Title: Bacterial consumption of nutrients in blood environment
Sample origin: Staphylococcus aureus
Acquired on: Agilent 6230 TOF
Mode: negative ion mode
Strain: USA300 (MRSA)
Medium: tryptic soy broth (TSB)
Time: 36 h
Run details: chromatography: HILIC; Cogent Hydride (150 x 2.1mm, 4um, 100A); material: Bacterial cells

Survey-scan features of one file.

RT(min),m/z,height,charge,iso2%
6.23,86.986,1.4e4,-,-
6.23,278.125,6.7e3,-,-
6.23,745.482,6.3e3,1,-
6.24,129.975,2.3e4,-,-
6.24,260.124,2.2e4,-,-
6.24,442.893,1.8e4,-,-
6.24,104.953,1.5e4,-,-
6.24,220.071,1.4e4,-,-
6.24,313.098,9.8e3,-,-
6.24,699.476,8.8e3,1,-
6.24,651.871,8.5e3,-,-
6.24,609.557,7.3e3,1,-
6.24,226.071,7.1e3,-,-
6.24,137.968,7.0e3,-,-
6.24,240.087,6.7e3,-,-
6.24,355.138,6.6e3,-,-
6.24,126.054,6.2e3,-,-
6.26,578.868,2.4e4,1,38
6.26,134.045,2.1e4,-,-
6.26,505.331,1.7e4,-,-
6.26,459.325,1.6e4,1,-
6.26,65.999,1.4e4,-,-
6.26,850.819,1.1e4,-,-
6.26,582.528,1.0e4,-,-
6.28,136.982,1.8e4,-,-
6.28,170.943,1.7e4,-,-
6.28,312.098,1.3e4,-,-
6.28,177.066,1.3e4,-,-
6.28,403.162,9.7e3,1,-
6.28,165.075,6.1e3,-,-
6.28,572.116,6.1e3,-,-
6.29,510.880,2.1e4,-,-
6.29,380.087,1.1e4,-,-
6.29,444.891,6.7e3,-,-
6.31,61.988,2.5e4,-,-
6.31,646.855,2.2e4,1,37
6.31,180.053,1.1e4,-,-
6.31,251.100,7.7e3,-,-
6.33,57.976,1.4e4,-,-
6.33,84.009,1.2e4,-,-
6.34,248.039,1.6e4,-,-
6.34,172.941,6.7e3,-,-
6.38,1065.925,1.5e4,-,-
6.38,640.183,1.1e4,1,-
6.38,182.984,6.3e3,-,-
6.39,572.195,2.0e4,1,-
6.39,550.214,1.0e4,1,-
6.39,708.171,6.2e3,-,-
6.41,130.928,7.3e3,-,-
6.43,142.927,1.1e4,-,-
6.43,204.970,8.8e3,-,-
6.44,134.865,5.1e4,-,-
6.44,115.920,2.2e4,-,-
6.44,172.021,1.4e4,-,-
6.44,116.926,1.2e4,-,-
6.44,104.034,7.9e3,-,-
6.44,518.148,6.3e3,-,-
6.44,496.167,6.3e3,-,-
6.44,586.135,6.0e3,-,-
6.46,136.862,1.7e4,-,-
6.46,1066.927,6.2e3,-,-
6.46,1035.765,5.8e3,-,-
6.48,145.923,2.4e4,-,-
6.48,154.974,9.0e3,-,-
6.48,1035.824,5.8e3,-,-
6.49,216.933,2.7e4,-,-
6.49,133.922,1.4e4,-,-
6.51,1021.660,7.9e3,-,-
6.53,132.866,4.1e4,-,-
6.53,1038.010,6.5e3,-,-
6.56,440.250,6.8e3,-,-
6.56,111.856,6.5e3,-,-
6.58,218.934,2.4e4,-,-
6.58,944.809,6.2e3,-,-
6.59,146.923,8.5e3,-,-
6.63,915.594,2.1e4,1,24
6.63,740.845,1.7e4,1,-
6.63,808.833,1.3e4,-,-
6.63,730.817,8.7e3,-,-
6.63,740.491,6.9e3,-,-
6.64,604.870,2.2e4,-,-
6.64,876.821,8.2e3,-,-
6.66,672.858,2.0e4,-,-
6.71,220.931,6.1e3,-,-
6.73,118.050,2.4e4,-,-
6.73,594.843,8.5e3,-,-
6.73,526.856,7.3e3,-,-
6.74,186.037,2.6e4,-,-
6.74,458.868,6.5e3,-,-
6.76,617.153,6.8e3,-,-
6.78,468.895,2.3e4,-,-
6.78,254.025,1.1e4,-,-
6.78,662.830,7.8e3,-,-
6.78,154.035,6.5e3,-,-
6.79,549.166,9.1e3,-,-
6.81,678.805,6.1e3,-,-
6.83,756.819,1.1e4,-,-
6.83,892.795,6.4e3,-,-
6.84,237.984,3.0e4,-,-
6.86,536.883,2.8e4,1,-
6.88,688.831,1.2e4,-,-
6.88,695.253,6.3e3,-,-
6.89,650.516,1.3e4,-,-
6.89,182.984,6.2e3,-,-
6.91,824.808,9.0e3,-,-
6.91,563.183,8.3e3,-,-
6.93,363.127,4.8e4,1,8
6.93,379.123,2.5e4,-,-
6.93,373.065,2.2e4,1,-
6.93,311.134,1.6e4,-,-
6.93,620.844,1.5e4,1,-
6.93,301.148,1.4e4,-,-
6.94,441.053,7.2e3,-,-
6.94,280.094,6.3e3,-,-
6.96,381.084,4.4e4,1,-
6.96,649.512,2.9e4,-,-
6.96,677.544,9.1e3,-,-
6.98,305.077,3.9e4,-,-
6.98,279.070,3.4e4,-,-
6.98,400.908,2.7e4,-,-
6.98,313.096,2.0e4,1,-
6.98,267.092,8.0e3,-,-
6.98,617.276,8.0e3,1,-
6.98,756.315,6.1e3,1,-
6.99,211.082,2.5e4,1,-
6.99,652.369,7.2e3,1,-
6.99,140.985,6.4e3,-,-
7.01,332.920,2.8e4,1,15
7.01,552.857,1.7e4,-,-
7.01,688.327,1.3e4,1,-
7.01,417.159,8.5e3,-,-
7.01,165.074,7.4e3,-,-
7.01,840.784,6.1e3,-,-
7.03,420.149,4.2e4,1,-
7.03,309.131,2.5e4,-,-
7.03,273.155,2.5e4,-,-
7.03,349.169,2.2e4,1,-
7.03,650.387,2.1e4,1,-
7.03,226.080,1.9e4,-,-
7.03,484.869,1.8e4,-,-
7.03,666.345,1.4e4,1,-
7.03,636.819,1.2e4,-,-
7.03,718.373,1.0e4,1,-
7.03,704.807,1.0e4,-,-
7.03,396.127,8.8e3,-,-
7.03,788.768,7.4e3,-,-
7.03,304.034,7.2e3,-,-
7.04,352.161,4.1e4,1,-
7.04,306.155,2.3e4,-,-
7.04,349.112,2.0e4,1,-
7.04,416.882,1.8e4,-,-
7.04,442.227,1.4e4,-,-
7.04,500.844,1.3e4,-,-
7.04,568.831,1.2e4,-,-
7.04,205.072,1.1e4,-,-
7.04,652.792,9.5e3,-,-
7.04,720.781,9.0e3,-,-
7.04,442.169,8.5e3,-,-
7.04,426.234,5.9e3,-,-
7.06,348.894,2.3e4,-,-
7.06,432.855,1.6e4,-,-
7.06,281.124,1.4e4,-,-
7.06,584.805,1.3e4,-,-
7.06,148.050,1.0e4,-,-
7.06,736.753,7.7e3,-,-
7.06,1038.001,7.1e3,-,-
7.06,306.079,6.8e3,-,-
7.06,235.119,6.5e3,-,-
7.06,820.714,6.4e3,-,-
7.06,804.742,6.4e3,-,-
7.06,224.078,5.9e3,-,-
7.08,668.766,1.1e4,-,-
7.08,752.726,9.3e3,1,-
7.08,518.816,6.3e3,-,-
7.09,366.867,8.5e3,-,-
7.09,282.906,7.7e3,-,-
7.11,852.662,1.1e4,-,-
7.11,920.651,6.4e3,-,-
7.13,321.051,4.5e4,1,-
7.13,380.842,2.5e4,-,-
7.13,516.817,1.6e4,-,-
7.13,600.779,1.5e4,-,-
7.13,700.714,1.4e4,-,-
7.13,684.739,1.3e4,1,-
7.13,784.675,1.1e4,1,-
7.13,705.304,6.7e3,-,-
7.14,405.013,1.3e4,-,-
7.16,768.701,1.2e4,1,-
7.16,473.001,7.7e3,-,-
7.16,936.625,7.4e3,-,-
7.16,854.665,6.7e3,-,-
7.16,938.632,6.0e3,-,-
7.18,280.907,3.9e4,1,-
7.18,534.790,1.0e4,-,-
7.18,450.829,8.8e3,-,-
7.18,836.688,8.6e3,-,-
7.18,298.880,8.3e3,-,-
7.18,323.051,7.0e3,-,-
7.18,686.740,6.8e3,-,-
7.18,602.778,6.4e3,-,-
7.19,616.752,1.6e4,-,-
7.19,214.918,1.0e4,-,-
7.19,716.689,6.5e3,-,-
7.21,448.830,2.3e4,-,-
7.21,618.752,8.7e3,-,-
7.21,550.764,6.9e3,-,-
7.23,296.881,3.6e4,-,-
7.23,548.765,1.3e4,-,-
7.23,702.715,8.1e3,-,-
7.23,868.638,8.0e3,1,74
7.23,786.678,7.5e3,-,-
7.24,364.868,3.3e4,-,-
7.24,198.016,2.5e4,-,-
7.24,532.791,2.0e4,-,-
7.24,464.804,1.7e4,-,-
7.24,632.727,9.1e3,-,-
7.24,382.841,9.0e3,-,-
7.24,488.975,8.6e3,-,-
7.24,770.703,6.7e3,-,-
7.24,270.879,5.8e3,-,-
7.26,114.054,4.6e4,1,-
7.26,182.043,3.3e4,-,-
7.26,266.003,1.9e4,1,-
7.26,251.100,1.5e4,-,-
7.26,160.060,1.3e4,-,-
7.26,267.075,1.2e4,-,-
7.26,158.045,9.5e3,-,-
7.29,250.028,1.4e4,1,-
7.29,466.803,7.6e3,-,-
7.33,199.031,1.2e4,-,-
7.34,131.045,2.7e4,-,-
7.36,215.006,1.1e4,-,-
7.43,1021.613,8.6e3,-,-
7.49,1115.052,7.0e3,1,-
7.51,665.214,4.0e4,1,10
7.51,779.206,2.0e4,1,14
7.51,947.128,1.4e4,1,33
7.51,1031.090,1.1e4,-,-
7.53,879.142,2.7e4,1,27
7.53,863.168,2.0e4,1,20
7.53,963.103,1.6e4,1,33
7.53,1047.064,8.8e3,-,-
7.53,84.009,8.2e3,-,-
7.53,785.152,7.7e3,1,60
7.54,701.192,9.0e3,1,60
7.54,931.153,5.9e3,1,-
7.56,575.233,6.2e3,-,-
7.66,264.059,1.4e4,-,-
7.69,280.033,9.6e3,-,-
7.69,1022.601,6.3e3,-,-
7.71,180.060,5.8e3,-,-
7.73,420.152,7.6e3,-,-
7.76,652.371,1.3e4,1,-
7.78,1022.578,7.7e3,-,-
7.81,791.334,7.6e3,1,-
7.84,130.957,2.9e4,-,-
7.84,192.076,1.4e4,-,-
7.84,753.378,5.9e3,1,-
7.86,90.130,6.6e3,-,-
7.88,306.073,9.1e3,-,-
7.88,111.862,6.0e3,-,-
7.89,735.352,9.4e3,1,-
7.93,818.310,6.2e3,-,-
7.94,650.387,4.9e4,1,-
7.94,734.348,2.0e4,-,-
7.94,718.373,9.0e3,1,-
7.96,198.945,9.7e3,-,-
7.98,286.853,8.6e3,-,-
8.01,849.374,1.2e4,1,23
8.03,90.125,7.0e3,-,-
8.04,811.419,9.0e3,1,-
8.04,427.238,8.7e3,-,-
8.09,426.234,3.2e4,-,-
8.11,510.205,9.3e3,1,-
8.11,1038.003,8.0e3,-,-
8.13,442.229,4.7e4,-,-
8.13,705.307,8.8e3,-,-
8.14,526.191,1.2e4,1,-
8.19,118.929,2.3e4,-,-
8.19,129.965,1.1e4,-,-
8.19,443.232,1.1e4,-,-
8.19,313.096,9.8e3,-,-
8.19,522.764,6.6e3,-,-
8.21,370.815,7.0e3,-,-
8.21,1098.562,6.9e3,-,-
8.22,218.933,4.4e4,-,-
8.24,704.303,2.2e4,-,-
8.24,696.391,8.1e3,-,-
8.26,90.131,7.4e3,-,-
8.26,606.725,6.7e3,-,-
8.31,220.933,1.1e4,-,-
8.31,1022.544,6.7e3,-,-
8.32,301.001,8.3e3,-,-
8.32,251.101,6.0e3,-,-
8.34,187.107,2.1e4,-,-
8.34,438.802,7.4e3,-,-
8.36,496.182,5.9e3,-,-
8.36,413.220,5.9e3,-,-
8.39,240.088,6.9e3,-,-
8.41,120.927,1.2e4,-,-
8.42,202.891,8.8e3,-,-
8.42,1038.004,6.2e3,-,-
8.44,412.219,2.5e4,-,-
8.44,182.987,6.8e3,-,-
8.49,354.840,7.5e3,-,-
8.54,378.917,7.6e3,-,-
8.56,347.190,1.0e4,1,-
8.56,352.166,6.6e3,-,-
8.57,287.085,4.2e4,-,-
8.57,257.053,2.9e4,1,-
8.57,309.067,2.6e4,-,-
8.57,325.041,2.2e4,-,-
8.57,196.025,6.4e3,-,-
8.59,209.069,1.1e4,-,-
8.59,242.092,8.7e3,-,-
8.59,621.200,8.1e3,1,-
8.66,111.862,7.2e3,-,-
8.67,1141.763,1.2e4,1,34
8.69,407.200,7.7e3,-,-
8.72,756.296,2.2e4,1,21
8.72,367.140,1.3e4,-,-
8.72,685.359,8.3e3,-,-
8.72,428.214,7.0e3,-,-
8.72,270.879,6.8e3,-,-
8.74,1195.672,1.2e4,1,-
8.74,551.318,6.5e3,-,-
8.74,611.134,6.3e3,1,-
8.76,321.061,1.8e4,-,-
8.77,252.145,2.5e4,-,-
8.77,672.335,2.4e4,1,15
8.77,740.323,1.1e4,-,-
8.77,374.131,7.2e3,-,-
8.79,228.097,1.8e4,-,-
8.79,403.172,1.2e4,-,-
8.82,526.156,1.5e4,1,-
8.82,253.144,6.5e3,-,-
8.84,587.132,8.3e3,-,-
8.84,827.270,6.7e3,-,-
8.86,488.199,2.8e4,1,-
8.87,510.182,1.1e4,1,-
8.89,1035.820,7.1e3,-,-
8.91,136.985,1.0e4,-,-
8.92,331.002,1.8e4,-,-
8.92,203.102,6.6e3,-,-
8.94,186.917,1.0e4,-,-
8.96,650.514,1.5e4,-,-
8.96,234.103,1.2e4,-,-
8.96,181.976,6.3e3,-,-
8.96,243.110,5.9e3,-,-
8.97,242.112,4.3e4,-,-
8.97,280.111,2.6e4,-,-
8.97,519.241,8.5e3,1,-
8.99,333.007,1.5e4,-,-
8.99,677.544,9.9e3,-,-
8.99,178.070,7.2e3,-,-
9.01,310.103,8.9e3,-,-
9.02,805.353,1.2e4,1,-
9.02,180.922,6.6e3,-,-
9.02,196.026,6.4e3,-,-
9.04,791.339,1.1e4,1,25
9.04,765.305,6.7e3,1,-
9.04,154.041,5.9e3,-,-
9.06,208.082,7.5e3,-,-
9.06,306.079,6.2e3,-,-
9.06,127.014,6.1e3,-,-
9.07,224.076,3.0e4,-,-
9.07,406.193,1.6e4,-,-
9.07,129.973,1.6e4,-,-
9.07,775.345,1.4e4,1,23
9.07,90.131,8.9e3,-,-
9.07,243.113,7.0e3,-,-
9.07,332.921,6.7e3,-,-
9.09,65.999,1.2e4,-,-
9.09,136.983,1.1e4,-,-
9.11,253.093,2.5e4,-,-
9.11,796.331,1.2e4,1,-
9.11,276.069,1.0e4,-,-
9.11,251.098,8.3e3,-,-
9.11,1037.999,6.7e3,-,-
9.11,382.170,6.3e3,-,-
9.12,649.512,3.6e4,-,-
9.12,573.309,1.5e4,-,-
9.12,963.551,1.3e4,-,-
9.12,374.132,1.2e4,-,-
9.12,475.220,1.1e4,-,-
9.12,355.196,1.0e4,-,-
9.12,86.987,8.0e3,-,-
9.12,812.306,6.8e3,1,-
9.12,753.415,5.9e3,-,-
9.14,389.039,1.6e4,-,-
9.14,207.087,1.3e4,-,-
9.14,268.101,9.5e3,-,-
9.16,154.038,5.8e3,-,-
9.17,549.181,2.3e4,1,-
9.17,89.024,1.2e4,-,-
9.17,589.309,8.8e3,-,-
9.17,964.555,7.7e3,1,-
9.17,293.067,7.2e3,-,-
9.17,220.072,6.3e3,-,-
9.21,571.164,9.9e3,-,-
